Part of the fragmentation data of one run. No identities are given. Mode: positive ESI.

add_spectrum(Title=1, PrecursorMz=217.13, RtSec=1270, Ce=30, mass=np.array([50.64, 53.14, 53.35, 57.48, 58.46, 59.68, 63.07, 65.58, 77.50, 80.21, 88.58, 93.27, 104.31, 131.19, 210.23]), relInt=np.array([726, 726, 707, 743, 655, 764, 900, 1000, 726, 717, 876, 842, 758, 818, 907]))

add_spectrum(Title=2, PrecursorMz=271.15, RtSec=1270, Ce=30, mass=np.array([62.97, 63.03, 63.24, 67.88, 68.18, 68.21, 71.10, 74.18, 84.56, 97.43, 97.44, 101.73, 117.72, 168.66, 185.40, 224.74, 243.81, 245.48]), relInt=np.array([772, 755, 871, 812, 1000, 948, 758, 847, 876, 915, 799, 883, 835, 881, 918, 826, 773, 770]))

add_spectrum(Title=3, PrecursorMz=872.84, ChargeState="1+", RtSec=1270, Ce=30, mass=np.array([62.89, 65.44, 65.49, 68.17, 82.79, 84.46, 123.27, 174.59, 224.27, 293.54, 342.19, 419.35, 509.44, 570.42, 647.76, 668.49, 684.85, 817.30]), relInt=np.array([466, 525, 424, 602, 451, 466, 445, 641, 1000, 563, 538, 479, 561, 455, 454, 517, 514, 492]))

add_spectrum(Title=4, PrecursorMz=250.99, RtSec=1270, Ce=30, mass=np.array([50.23, 60.47, 62.67, 62.75, 63.01, 65.35, 65.44, 65.59, 66.49, 67.21, 71.00, 72.72, 74.08, 76.61, 80.16, 132.30, 160.14, 232.15]), relInt=np.array([900, 881, 853, 725, 881, 805, 797, 754, 826, 707, 1000, 770, 742, 856, 723, 865, 896, 752]))

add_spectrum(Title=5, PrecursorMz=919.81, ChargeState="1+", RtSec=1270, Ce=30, mass=np.array([68.71, 74.68, 77.89, 91.65, 93.52, 151.44, 240.74, 301.47, 301.49, 331.96, 339.54, 382.20, 468.52, 535.41, 676.36, 698.01, 724.75, 757.01]), relInt=np.array([339, 360, 310, 324, 327, 308, 322, 535, 1000, 324, 347, 321, 308, 314, 375, 316, 337, 328]))

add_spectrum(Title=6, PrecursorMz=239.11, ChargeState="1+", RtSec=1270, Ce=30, mass=np.array([58.30, 63.01, 63.02, 65.34, 65.48, 65.54, 65.57, 68.22, 97.46, 112.56, 124.00, 144.17, 151.40, 173.01, 173.98, 182.89, 224.41, 231.59]), relInt=np.array([289, 324, 368, 312, 312, 333, 289, 335, 286, 374, 298, 320, 279, 333, 299, 292, 1000, 329]))

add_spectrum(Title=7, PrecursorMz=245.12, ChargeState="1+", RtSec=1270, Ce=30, mass=np.array([50.94, 56.81, 63.06, 65.56, 65.60, 68.16, 68.16, 68.27, 68.36, 71.10, 71.17, 74.18, 127.29, 163.81, 170.74, 229.72]), relInt=np.array([913, 768, 991, 814, 1000, 854, 838, 861, 740, 786, 829, 820, 804, 841, 861, 809]))

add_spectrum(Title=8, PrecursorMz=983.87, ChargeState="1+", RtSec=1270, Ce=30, mass=np.array([68.23, 69.04, 71.03, 71.10, 71.16, 73.29, 74.06, 98.70, 102.24, 127.95, 257.24, 301.49, 394.68]), relInt=np.array([277, 274, 321, 269, 285, 264, 241, 277, 235, 246, 272, 1000, 270]))

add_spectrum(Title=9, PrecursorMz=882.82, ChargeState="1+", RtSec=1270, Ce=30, mass=np.array([62.14, 62.88, 74.59, 102.09, 102.13, 103.57, 108.68, 127.19, 225.90, 301.49, 355.16, 408.94, 409.11, 447.30, 457.93, 488.82, 621.84, 851.33]), relInt=np.array([275, 303, 265, 276, 275, 255, 284, 261, 286, 1000, 347, 340, 292, 263, 355, 310, 271, 273]))

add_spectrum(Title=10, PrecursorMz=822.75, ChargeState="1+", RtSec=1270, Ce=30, mass=np.array([58.74, 68.72, 68.77, 71.62, 77.45, 143.22, 153.48, 176.31, 196.35, 210.57, 210.70, 280.46, 301.49, 380.81, 405.91, 423.02, 590.26, 730.32]), relInt=np.array([295, 290, 289, 286, 298, 327, 289, 324, 301, 291, 287, 311, 1000, 330, 308, 318, 318, 376]))

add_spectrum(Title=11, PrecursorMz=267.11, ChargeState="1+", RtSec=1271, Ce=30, mass=np.array([59.96, 62.62, 65.08, 65.12, 65.12, 67.81, 67.84, 73.71, 78.22, 80.92, 82.61, 83.72, 101.72, 125.14, 125.62, 138.31, 176.97, 221.54]), relInt=np.array([737, 706, 715, 888, 687, 1000, 860, 740, 769, 932, 826, 779, 717, 660, 745, 695, 769, 796]))

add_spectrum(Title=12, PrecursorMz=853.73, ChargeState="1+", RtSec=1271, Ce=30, mass=np.array([60.21, 62.55, 62.65, 65.33, 100.68, 126.18, 131.51, 164.41, 192.33, 210.51, 301.49, 355.36, 379.31, 408.29, 498.13, 603.74, 644.37, 760.05]), relInt=np.array([242, 273, 411, 289, 266, 252, 261, 269, 297, 283, 1000, 329, 285, 274, 264, 253, 268, 267]))

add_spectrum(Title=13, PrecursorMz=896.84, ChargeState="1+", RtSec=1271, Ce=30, mass=np.array([65.02, 67.70, 76.18, 81.67, 84.54, 114.80, 115.57, 121.88, 224.56, 243.74, 264.41, 264.60, 295.08, 392.00, 536.75, 617.57, 747.41, 864.23]), relInt=np.array([526, 506, 484, 559, 514, 521, 507, 507, 1000, 518, 480, 528, 480, 493, 480, 517, 516, 574]))

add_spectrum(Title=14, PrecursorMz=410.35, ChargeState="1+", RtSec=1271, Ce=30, mass=np.array([51.64, 58.30, 62.90, 73.27, 77.43, 80.63, 84.32, 84.47, 94.12, 94.87, 127.60, 147.14, 167.20, 207.36, 224.92, 265.34, 294.55, 316.30]), relInt=np.array([367, 336, 403, 356, 361, 381, 331, 385, 336, 344, 391, 389, 402, 408, 1000, 342, 377, 373]))

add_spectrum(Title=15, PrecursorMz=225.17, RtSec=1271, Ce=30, mass=np.array([52.01, 55.94, 62.98, 63.82, 65.53, 65.54, 68.20, 68.22, 71.03, 74.16, 74.27, 86.82, 105.11, 165.36, 167.62, 168.68, 221.79, 222.08]), relInt=np.array([166, 193, 171, 175, 162, 208, 175, 183, 168, 224, 171, 177, 180, 176, 174, 215, 187, 1000]))

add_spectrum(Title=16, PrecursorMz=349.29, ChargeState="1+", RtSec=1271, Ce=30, mass=np.array([63.47, 68.76, 68.82, 74.69, 74.78, 89.31, 93.70, 114.36, 139.12, 158.15, 164.69, 210.46, 222.58, 229.88, 232.11, 268.38, 281.49, 301.49]), relInt=np.array([350, 284, 276, 337, 267, 263, 259, 263, 271, 272, 247, 272, 1000, 290, 280, 247, 253, 363]))

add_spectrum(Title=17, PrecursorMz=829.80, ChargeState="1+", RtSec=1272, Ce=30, mass=np.array([61.27, 64.67, 67.86, 103.72, 121.03, 168.27, 179.75, 214.09, 255.22, 301.49, 425.61, 427.07, 820.95]), relInt=np.array([310, 266, 324, 357, 385, 359, 280, 357, 366, 1000, 326, 331, 345]))

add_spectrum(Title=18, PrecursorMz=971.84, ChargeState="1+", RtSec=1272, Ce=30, mass=np.array([67.92, 68.27, 68.44, 71.37, 72.05, 102.10, 107.88, 124.54, 174.59, 219.36, 223.22, 228.99, 281.03, 301.48, 313.01, 526.48, 595.90, 932.95]), relInt=np.array([211, 248, 247, 231, 323, 247, 231, 217, 270, 233, 1000, 248, 230, 309, 246, 251, 230, 232]))

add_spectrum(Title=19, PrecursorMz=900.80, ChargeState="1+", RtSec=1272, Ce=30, mass=np.array([63.29, 67.06, 71.48, 71.48, 72.05, 72.42, 82.90, 95.47, 100.10, 113.73, 136.69, 140.29, 173.55, 191.89, 301.48, 422.63, 432.31, 898.79]), relInt=np.array([361, 524, 333, 399, 489, 388, 340, 319, 361, 357, 322, 370, 321, 324, 1000, 379, 373, 417]))

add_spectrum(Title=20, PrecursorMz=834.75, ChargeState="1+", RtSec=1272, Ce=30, mass=np.array([63.24, 68.59, 70.13, 71.52, 86.63, 89.08, 125.64, 130.52, 131.15, 138.29, 141.27, 301.48, 312.14, 355.10, 362.40, 410.43, 520.29, 585.85]), relInt=np.array([385, 335, 365, 395, 310, 333, 365, 340, 311, 331, 326, 1000, 366, 374, 332, 345, 330, 455]))

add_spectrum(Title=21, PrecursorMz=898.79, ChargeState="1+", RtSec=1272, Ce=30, mass=np.array([63.20, 63.26, 65.79, 68.51, 88.45, 96.47, 103.91, 159.27, 248.98, 298.93, 301.49, 309.09, 506.29, 509.98, 667.43, 698.07, 816.14, 854.29]), relInt=np.array([296, 303, 370, 302, 292, 281, 300, 294, 329, 303, 1000, 285, 295, 374, 301, 317, 272, 321]))

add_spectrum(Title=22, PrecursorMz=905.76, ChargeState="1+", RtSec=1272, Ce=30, mass=np.array([62.98, 63.13, 68.45, 73.86, 74.39, 77.59, 81.90, 101.29, 110.65, 112.30, 123.81, 189.76, 220.77, 225.33, 301.48, 367.12, 499.94, 877.29]), relInt=np.array([458, 498, 487, 439, 476, 517, 453, 453, 451, 471, 519, 495, 450, 1000, 532, 472, 554, 558]))

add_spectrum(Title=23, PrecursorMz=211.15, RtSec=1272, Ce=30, mass=np.array([52.50, 56.80, 59.00, 63.64, 63.68, 68.99, 74.68, 78.25, 80.09, 85.57, 90.24, 92.52, 99.10, 104.32, 105.62, 111.49, 168.33, 174.60]), relInt=np.array([871, 1000, 812, 942, 778, 994, 948, 812, 946, 846, 769, 875, 854, 869, 918, 879, 821, 797]))

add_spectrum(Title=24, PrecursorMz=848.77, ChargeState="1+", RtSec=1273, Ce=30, mass=np.array([71.31, 144.10, 160.38, 160.50, 178.99, 229.56, 238.32, 240.76, 259.21, 296.97, 301.49, 358.05, 409.56, 411.15, 419.28, 498.38, 739.38, 785.79]), relInt=np.array([356, 375, 363, 365, 376, 361, 512, 346, 378, 406, 1000, 388, 351, 438, 414, 349, 370, 386]))

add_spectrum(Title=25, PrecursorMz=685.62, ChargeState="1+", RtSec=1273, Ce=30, mass=np.array([54.51, 63.14, 65.23, 68.40, 68.42, 71.30, 77.06, 110.57, 125.29, 181.86, 222.96, 301.48, 482.10, 491.06, 494.23, 534.34, 652.48, 679.73]), relInt=np.array([290, 260, 250, 272, 254, 288, 282, 281, 257, 273, 1000, 389, 252, 268, 283, 255, 254, 286]))

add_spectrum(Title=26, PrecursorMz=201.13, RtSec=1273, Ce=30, mass=np.array([59.95, 63.06, 65.55, 65.69, 68.21, 68.34, 114.61, 134.47, 140.11, 146.56, 151.51]), relInt=np.array([942, 803, 951, 989, 823, 916, 881, 924, 821, 851, 1000]))

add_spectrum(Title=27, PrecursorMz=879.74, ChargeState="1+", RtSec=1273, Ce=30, mass=np.array([62.95, 62.97, 65.50, 65.53, 65.60, 65.60, 65.61, 68.32, 78.08, 80.95, 169.91, 180.26, 191.30, 220.12, 224.72, 224.92, 454.47, 738.50]), relInt=np.array([443, 464, 443, 439, 539, 455, 512, 500, 451, 438, 468, 481, 454, 497, 441, 1000, 499, 458]))

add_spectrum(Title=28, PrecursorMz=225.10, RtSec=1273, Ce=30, mass=np.array([52.07, 52.16, 66.99, 68.17, 68.31, 68.50, 75.18, 77.48, 79.20, 80.96, 116.27, 118.08, 120.87, 133.99, 180.82]), relInt=np.array([921, 866, 805, 868, 858, 935, 886, 776, 820, 869, 890, 1000, 790, 783, 881]))

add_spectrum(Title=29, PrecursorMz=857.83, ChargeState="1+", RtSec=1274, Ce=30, mass=np.array([63.10, 63.11, 65.66, 68.34, 68.35, 71.23, 77.43, 79.74, 81.03, 98.60, 152.61, 223.13, 262.97, 286.44, 295.07, 295.09, 301.49, 421.39]), relInt=np.array([232, 234, 270, 235, 279, 299, 241, 251, 303, 232, 276, 1000, 232, 236, 231, 254, 403, 279]))

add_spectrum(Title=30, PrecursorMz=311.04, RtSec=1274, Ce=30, mass=np.array([53.12, 55.01, 62.98, 65.71, 77.55, 80.83, 93.43, 93.61, 94.56, 145.16, 146.03, 156.24, 163.93, 165.57, 176.49, 213.53, 248.64, 301.49]), relInt=np.array([249, 239, 311, 258, 216, 278, 234, 269, 248, 226, 234, 260, 238, 250, 248, 239, 230, 1000]))

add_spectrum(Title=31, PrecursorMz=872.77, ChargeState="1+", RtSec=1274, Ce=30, mass=np.array([62.98, 71.01, 73.76, 75.63, 81.07, 96.23, 152.06, 193.67, 200.04, 218.97, 221.80, 221.81, 251.92, 301.49, 325.31, 638.32, 681.44, 753.21]), relInt=np.array([235, 282, 249, 251, 264, 257, 248, 263, 268, 260, 1000, 385, 250, 516, 297, 270, 257, 277]))

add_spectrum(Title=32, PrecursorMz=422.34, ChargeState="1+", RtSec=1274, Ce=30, mass=np.array([58.87, 63.54, 63.55, 63.58, 63.61, 66.13, 68.78, 68.84, 68.87, 68.88, 71.74, 71.76, 74.86, 104.03, 158.42, 211.48, 221.80, 348.80]), relInt=np.array([309, 216, 219, 218, 211, 220, 207, 211, 253, 238, 205, 224, 219, 223, 212, 242, 1000, 212]))

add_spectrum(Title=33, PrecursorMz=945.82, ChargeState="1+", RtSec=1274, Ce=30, mass=np.array([68.19, 68.26, 71.05, 71.14, 72.05, 72.31, 75.71, 80.96, 82.80, 89.07, 137.32, 150.84, 164.41, 211.75, 301.50, 479.59, 516.65, 792.32]), relInt=np.array([207, 188, 225, 188, 1000, 205, 239, 188, 190, 438, 193, 224, 193, 220, 434, 219, 208, 204]))

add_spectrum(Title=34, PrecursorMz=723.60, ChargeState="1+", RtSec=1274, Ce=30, mass=np.array([65.72, 74.34, 75.50, 78.67, 80.92, 95.51, 152.61, 199.32, 220.87, 220.89, 270.91, 301.49, 465.25, 483.09, 528.15, 653.22, 659.06, 681.70]), relInt=np.array([221, 228, 205, 195, 202, 230, 205, 234, 852, 1000, 231, 485, 217, 215, 226, 301, 204, 229]))

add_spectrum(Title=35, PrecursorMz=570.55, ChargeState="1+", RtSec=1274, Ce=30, mass=np.array([54.88, 57.07, 63.25, 68.28, 68.41, 71.09, 73.92, 77.59, 84.73, 97.54, 102.56, 123.33, 155.28, 206.73, 209.27, 220.76, 288.78, 301.49]), relInt=np.array([119, 548, 131, 154, 125, 135, 120, 119, 151, 118, 149, 155, 130, 128, 133, 1000, 136, 333]))

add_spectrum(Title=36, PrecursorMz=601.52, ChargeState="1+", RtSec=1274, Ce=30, mass=np.array([55.06, 57.07, 62.95, 64.37, 67.06, 68.25, 69.07, 74.07, 74.10, 81.07, 83.09, 95.09, 98.98, 126.31, 149.79, 173.86, 182.43, 301.50]), relInt=np.array([606, 366, 280, 269, 1000, 271, 734, 282, 267, 719, 292, 300, 300, 310, 261, 267, 280, 848]))

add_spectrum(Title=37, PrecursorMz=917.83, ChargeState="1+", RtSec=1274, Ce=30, mass=np.array([74.81, 77.22, 81.44, 96.18, 98.70, 108.35, 124.85, 141.57, 154.96, 231.90, 301.49, 302.72, 412.07, 430.15, 592.64, 604.48, 679.54, 898.26]), relInt=np.array([302, 246, 285, 255, 307, 274, 278, 260, 248, 266, 1000, 252, 272, 275, 261, 262, 302, 287]))

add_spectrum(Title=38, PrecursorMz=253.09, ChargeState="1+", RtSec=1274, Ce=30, mass=np.array([51.24, 54.13, 59.47, 62.98, 68.18, 68.23, 68.23, 74.07, 80.75, 86.30, 121.67, 128.63, 189.81, 200.57, 214.63, 220.37, 224.75, 224.76]), relInt=np.array([461, 460, 528, 460, 552, 470, 493, 476, 504, 465, 548, 593, 599, 504, 477, 505, 1000, 554]))

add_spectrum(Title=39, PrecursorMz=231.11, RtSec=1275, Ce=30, mass=np.array([56.37, 62.91, 65.40, 65.41, 65.44, 65.46, 65.51, 68.17, 69.93, 71.05, 74.90, 115.09, 142.00, 152.21, 178.97]), relInt=np.array([683, 1000, 766, 784, 863, 705, 776, 774, 774, 807, 887, 804, 730, 740, 706]))

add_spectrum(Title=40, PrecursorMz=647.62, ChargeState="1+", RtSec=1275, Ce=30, mass=np.array([58.67, 60.96, 63.36, 65.93, 68.59, 76.95, 77.90, 89.08, 95.47, 122.97, 149.48, 155.73, 170.21, 252.81, 255.05, 301.49, 398.71, 493.59]), relInt=np.array([612, 570, 527, 530, 532, 524, 562, 520, 529, 542, 539, 524, 626, 610, 529, 1000, 563, 669]))

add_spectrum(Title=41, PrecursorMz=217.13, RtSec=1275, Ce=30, mass=np.array([52.81, 58.74, 68.18, 71.13, 77.45, 80.94, 84.65, 96.07, 97.81, 126.49, 129.71, 144.00, 158.96, 166.30, 178.48, 209.16, 213.66]), relInt=np.array([830, 734, 870, 1000, 718, 853, 771, 848, 828, 824, 771, 750, 811, 795, 812, 888, 719]))

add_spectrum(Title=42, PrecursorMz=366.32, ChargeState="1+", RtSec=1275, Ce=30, mass=np.array([55.35, 57.86, 60.47, 65.42, 69.21, 77.44, 77.86, 83.76, 88.51, 89.33, 115.30, 115.84, 125.27, 217.90, 225.58, 225.59, 227.56, 234.73]), relInt=np.array([439, 450, 498, 420, 425, 411, 411, 479, 522, 449, 546, 475, 479, 442, 418, 1000, 452, 408]))

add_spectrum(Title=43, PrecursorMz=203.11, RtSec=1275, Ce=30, mass=np.array([60.29, 61.31, 61.99, 62.62, 62.96, 63.00, 65.45, 65.47, 65.53, 68.19, 68.25, 71.06, 74.14, 80.60, 115.78, 124.66, 137.94, 185.72]), relInt=np.array([697, 777, 739, 674, 793, 860, 742, 906, 830, 794, 1000, 786, 753, 748, 721, 678, 812, 709]))

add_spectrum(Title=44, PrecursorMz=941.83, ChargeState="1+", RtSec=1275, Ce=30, mass=np.array([68.13, 68.16, 68.21, 71.15, 74.76, 77.47, 81.91, 107.79, 196.50, 207.24, 220.85, 220.86, 228.22, 275.69, 282.23, 301.49, 719.09, 744.75]), relInt=np.array([138, 154, 145, 143, 132, 153, 131, 158, 133, 146, 176, 1000, 155, 145, 143, 330, 135, 150]))

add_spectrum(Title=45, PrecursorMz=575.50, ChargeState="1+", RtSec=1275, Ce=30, mass=np.array([55.06, 57.07, 63.54, 68.88, 71.09, 71.68, 75.38, 107.46, 111.42, 120.29, 131.69, 196.10, 206.54, 220.85, 220.86, 301.49, 408.32, 497.18]), relInt=np.array([192, 566, 168, 167, 168, 150, 145, 160, 157, 147, 178, 145, 166, 1000, 200, 424, 160, 160]))

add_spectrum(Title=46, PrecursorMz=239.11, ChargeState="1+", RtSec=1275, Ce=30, mass=np.array([53.77, 58.03, 62.67, 65.17, 81.41, 83.90, 84.19, 85.21, 108.09, 123.80, 150.39, 151.89, 171.48, 190.12, 190.35, 200.07, 222.73, 237.54]), relInt=np.array([303, 301, 389, 302, 298, 334, 322, 304, 298, 327, 301, 304, 310, 356, 357, 339, 1000, 313]))

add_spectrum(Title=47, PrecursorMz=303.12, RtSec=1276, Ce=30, mass=np.array([58.62, 60.88, 65.85, 65.86, 68.49, 68.50, 68.58, 74.42, 74.44, 89.24, 120.41, 121.90, 147.08, 177.90, 204.62, 223.24, 223.25, 301.48]), relInt=np.array([268, 268, 299, 282, 315, 285, 323, 291, 308, 297, 314, 262, 312, 272, 273, 288, 1000, 352]))

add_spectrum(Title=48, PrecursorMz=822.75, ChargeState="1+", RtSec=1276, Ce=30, mass=np.array([62.90, 70.91, 71.00, 77.30, 88.44, 92.80, 151.37, 155.49, 188.61, 198.53, 201.44, 204.28, 206.02, 217.17, 223.92, 253.84, 301.49, 452.81]), relInt=np.array([332, 302, 366, 373, 303, 282, 351, 307, 292, 330, 277, 300, 312, 286, 1000, 293, 382, 291]))

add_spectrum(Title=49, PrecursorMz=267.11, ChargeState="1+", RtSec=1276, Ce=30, mass=np.array([53.44, 59.34, 65.47, 65.58, 65.71, 77.42, 80.51, 150.63, 224.40, 224.41]), relInt=np.array([438, 419, 446, 420, 451, 428, 448, 406, 490, 1000]))

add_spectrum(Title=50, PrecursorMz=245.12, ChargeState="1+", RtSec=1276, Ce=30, mass=np.array([56.92, 60.64, 62.94, 65.49, 65.50, 65.52, 71.07, 71.12, 71.69, 71.83, 75.15, 77.39, 89.54, 128.87, 175.42, 224.40]), relInt=np.array([697, 776, 868, 864, 988, 822, 888, 803, 721, 727, 750, 770, 790, 1000, 797, 758]))

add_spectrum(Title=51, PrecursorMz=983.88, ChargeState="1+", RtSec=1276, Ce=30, mass=np.array([70.89, 72.21, 74.03, 79.08, 79.23, 80.78, 92.52, 118.71, 131.21, 196.20, 224.27, 224.41, 295.55, 323.80, 474.21, 489.40, 507.09]), relInt=np.array([365, 351, 348, 355, 344, 353, 361, 343, 352, 353, 1000, 341, 385, 363, 414, 358, 385]))

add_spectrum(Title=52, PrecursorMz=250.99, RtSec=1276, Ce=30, mass=np.array([51.75, 53.02, 53.43, 56.64, 66.05, 66.12, 71.68, 73.38, 77.96, 78.04, 97.42, 123.30, 124.20, 130.95, 143.42, 155.11, 157.26, 224.26]), relInt=np.array([424, 456, 465, 432, 479, 441, 504, 452, 422, 476, 532, 427, 438, 423, 447, 531, 437, 1000]))

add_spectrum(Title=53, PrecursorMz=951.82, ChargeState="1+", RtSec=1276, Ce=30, mass=np.array([68.29, 69.26, 71.55, 74.15, 74.23, 86.26, 101.96, 102.08, 102.73, 106.14, 120.65, 203.80, 225.32, 225.34, 226.64, 279.84, 430.56, 434.90]), relInt=np.array([532, 517, 542, 555, 569, 505, 533, 581, 526, 522, 553, 529, 1000, 827, 524, 550, 520, 514]))

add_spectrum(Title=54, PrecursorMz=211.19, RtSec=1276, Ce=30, mass=np.array([58.56, 64.29, 65.42, 65.50, 65.52, 71.00, 77.44, 79.22, 91.72, 101.85, 116.37, 142.30, 149.29, 165.07, 171.31, 208.52]), relInt=np.array([886, 1000, 899, 826, 921, 931, 924, 908, 791, 803, 844, 939, 783, 996, 906, 873]))

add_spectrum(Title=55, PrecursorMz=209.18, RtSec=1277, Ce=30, mass=np.array([52.20, 54.45, 56.11, 62.05, 62.93, 68.29, 71.10, 77.37, 77.41, 77.42, 110.91, 177.44]), relInt=np.array([681, 819, 801, 692, 814, 1000, 810, 703, 792, 741, 737, 769]))

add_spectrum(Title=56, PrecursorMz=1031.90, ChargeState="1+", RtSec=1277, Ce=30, mass=np.array([77.27, 79.41, 88.18, 88.37, 92.36, 107.42, 138.90, 147.08, 163.57, 176.01, 213.62, 301.49, 593.44, 628.22, 783.92]), relInt=np.array([356, 348, 333, 365, 379, 338, 369, 447, 345, 359, 381, 1000, 353, 348, 402]))

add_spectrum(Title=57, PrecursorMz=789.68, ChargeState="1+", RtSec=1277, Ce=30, mass=np.array([56.59, 63.46, 65.92, 68.75, 73.76, 74.63, 77.88, 77.91, 81.33, 169.98, 212.23, 293.77, 301.48, 301.50, 375.28, 462.79, 558.46, 656.64]), relInt=np.array([323, 306, 407, 326, 290, 376, 332, 328, 324, 331, 316, 421, 1000, 451, 366, 347, 384, 329]))

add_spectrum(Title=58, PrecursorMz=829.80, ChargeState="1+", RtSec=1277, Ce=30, mass=np.array([63.10, 63.17, 65.47, 68.35, 71.23, 71.27, 71.65, 73.66, 77.63, 79.70, 81.07, 87.58, 87.67, 88.76, 93.00, 120.89, 221.92, 512.23]), relInt=np.array([217, 203, 191, 238, 226, 191, 192, 206, 164, 184, 173, 193, 175, 180, 203, 191, 1000, 206]))

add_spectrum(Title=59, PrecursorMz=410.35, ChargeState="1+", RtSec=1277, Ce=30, mass=np.array([63.08, 63.16, 65.64, 67.72, 68.38, 68.42, 71.13, 71.25, 102.44, 107.93, 115.25, 140.93, 157.71, 181.58, 261.81, 301.49, 305.35, 371.69]), relInt=np.array([292, 304, 293, 239, 248, 292, 261, 261, 256, 241, 255, 258, 258, 248, 258, 1000, 264, 261]))

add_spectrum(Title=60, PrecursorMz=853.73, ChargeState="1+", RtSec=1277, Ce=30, mass=np.array([63.02, 63.04, 68.29, 68.40, 71.26, 79.21, 88.63, 92.49, 143.06, 197.94, 222.59, 227.06, 281.21, 301.48, 350.56, 461.61, 517.85, 672.92]), relInt=np.array([268, 321, 295, 280, 257, 242, 265, 263, 247, 268, 1000, 257, 270, 319, 296, 306, 261, 290]))

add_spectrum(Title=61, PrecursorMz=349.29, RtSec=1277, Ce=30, mass=np.array([61.05, 65.60, 66.65, 68.30, 68.32, 74.26, 76.35, 78.39, 91.06, 102.09, 102.44, 166.89, 186.99, 222.07, 222.08, 236.92, 292.76, 301.49]), relInt=np.array([263, 303, 261, 287, 269, 266, 270, 261, 265, 318, 270, 288, 270, 528, 1000, 268, 289, 416]))

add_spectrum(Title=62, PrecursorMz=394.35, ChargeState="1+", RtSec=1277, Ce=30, mass=np.array([53.71, 66.14, 68.80, 68.97, 71.99, 91.34, 95.03, 117.25, 134.83, 152.96, 197.70, 222.06, 301.49]), relInt=np.array([179, 204, 201, 174, 196, 182, 184, 223, 182, 231, 213, 1000, 292]))

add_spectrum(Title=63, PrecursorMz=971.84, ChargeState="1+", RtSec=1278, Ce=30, mass=np.array([68.37, 68.40, 68.41, 71.36, 72.05, 81.10, 153.45, 164.78, 171.05, 200.03, 223.22, 223.23, 235.58, 301.49, 319.01, 324.12, 403.59, 556.31]), relInt=np.array([408, 503, 419, 455, 542, 478, 421, 444, 413, 470, 933, 1000, 443, 509, 430, 443, 472, 471]))

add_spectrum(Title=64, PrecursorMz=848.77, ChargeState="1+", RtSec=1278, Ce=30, mass=np.array([66.93, 67.73, 68.48, 68.52, 68.58, 71.09, 71.38, 85.59, 98.13, 110.15, 114.32, 146.86, 152.44, 153.33, 169.85, 177.50, 232.25, 301.50]), relInt=np.array([407, 425, 441, 421, 399, 468, 399, 438, 419, 424, 402, 422, 464, 410, 418, 408, 418, 1000]))

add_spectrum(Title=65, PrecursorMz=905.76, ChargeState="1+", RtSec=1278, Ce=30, mass=np.array([68.35, 71.17, 74.37, 94.67, 97.54, 115.25, 115.39, 120.05, 127.09, 137.52, 225.33, 356.15, 434.14, 449.02, 722.13, 731.12, 748.25, 856.33]), relInt=np.array([470, 472, 509, 459, 495, 562, 487, 572, 462, 553, 1000, 535, 499, 466, 493, 471, 486, 506]))

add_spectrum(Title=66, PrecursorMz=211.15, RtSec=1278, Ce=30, mass=np.array([50.43, 52.01, 55.78, 56.00, 65.11, 69.46, 72.45, 74.28, 111.81, 204.12, 206.65]), relInt=np.array([894, 955, 813, 743, 777, 835, 813, 917, 983, 905, 1000]))

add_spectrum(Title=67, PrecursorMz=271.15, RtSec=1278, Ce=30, mass=np.array([53.80, 58.60, 62.65, 65.61, 71.62, 74.21, 77.40, 102.73, 117.07, 148.61, 161.28, 185.15, 208.92, 225.62, 225.63, 243.65]), relInt=np.array([602, 598, 697, 674, 708, 676, 829, 721, 745, 839, 788, 729, 794, 997, 1000, 684]))

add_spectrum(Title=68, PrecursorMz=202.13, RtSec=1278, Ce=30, mass=np.array([55.05, 55.09, 56.81, 57.69, 58.88, 66.10, 69.78, 77.83, 83.18, 85.37, 120.01, 129.81, 130.71, 146.00, 165.91]), relInt=np.array([692, 624, 638, 685, 748, 1000, 749, 681, 695, 736, 673, 795, 725, 755, 810]))

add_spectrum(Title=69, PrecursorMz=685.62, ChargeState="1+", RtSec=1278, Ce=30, mass=np.array([60.48, 63.05, 64.27, 65.58, 65.71, 81.14, 100.72, 104.50, 202.44, 222.96, 238.41, 240.16, 282.17, 364.71, 427.10, 470.38, 473.44, 560.37]), relInt=np.array([281, 291, 288, 283, 268, 339, 271, 331, 280, 1000, 279, 273, 292, 291, 307, 341, 277, 346]))

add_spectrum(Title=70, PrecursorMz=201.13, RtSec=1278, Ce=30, mass=np.array([54.49, 57.43, 65.56, 65.60, 65.60, 65.63, 68.30, 68.36, 69.34, 71.12, 71.18, 72.05, 84.15, 92.96, 99.16, 164.78, 192.52, 197.16]), relInt=np.array([841, 791, 804, 957, 825, 918, 1000, 836, 891, 802, 885, 934, 896, 842, 876, 798, 826, 854]))

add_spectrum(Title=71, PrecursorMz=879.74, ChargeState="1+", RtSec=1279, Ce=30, mass=np.array([65.67, 65.68, 68.27, 68.36, 69.15, 84.77, 110.16, 122.65, 154.43, 158.79, 203.51, 300.60, 301.49, 320.01, 500.28, 641.48, 656.88, 803.23]), relInt=np.array([356, 314, 326, 309, 350, 342, 402, 296, 299, 289, 377, 345, 1000, 348, 321, 300, 365, 389]))

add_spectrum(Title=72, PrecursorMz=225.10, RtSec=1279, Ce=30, mass=np.array([54.22, 61.54, 62.87, 62.90, 62.98, 63.06, 65.51, 68.18, 68.20, 68.21, 87.75, 108.11, 113.12, 113.90, 153.26, 200.19, 207.21, 224.83]), relInt=np.array([654, 655, 633, 696, 752, 602, 701, 629, 592, 650, 641, 668, 652, 624, 668, 595, 676, 1000]))

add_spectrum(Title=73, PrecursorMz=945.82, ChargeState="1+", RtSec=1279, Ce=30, mass=np.array([68.28, 72.05, 74.33, 102.09, 114.01, 132.63, 137.86, 144.32, 194.82, 211.01, 222.89, 227.22, 282.54, 332.52, 337.56, 560.74, 574.25, 623.62]), relInt=np.array([294, 584, 271, 307, 310, 301, 289, 315, 318, 287, 1000, 333, 293, 307, 303, 295, 299, 346]))

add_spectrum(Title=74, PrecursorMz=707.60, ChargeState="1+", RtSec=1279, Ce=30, mass=np.array([61.80, 62.99, 65.56, 68.07, 70.98, 74.12, 74.17, 78.55, 86.81, 89.28, 145.39, 219.90, 224.55, 267.39, 294.47, 303.18, 363.77, 646.34]), relInt=np.array([340, 374, 414, 331, 342, 346, 355, 345, 340, 352, 348, 372, 1000, 331, 382, 345, 328, 365]))

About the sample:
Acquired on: Thermo Q Exactive HF-X Orbitrap
Study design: Lipidomics of plasma lipoprotein fractions separated by size exclusion chromatography from transgenic mice carrying human PNPLA3 I148M or wild-type PNPLA3. The aim is to compare triglyceride abundance across VLDL fractions to assess VLDL secretion differences.
Run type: pooled QC
Method: reversed phase C30, polarity switching
Sample: chromatography: Reversed phase; Thermo Accucore C30 (150 x 2.1 mm, 2.6 µm); sample source: Plasma VLDL Fraction; sec fraction: QC Pool
Dataset: Lipidomics characterization from plasma VLDL fractions isolated from human PNPLA3 wild type and human PNPLA3(I148M) knock in mice.
Repository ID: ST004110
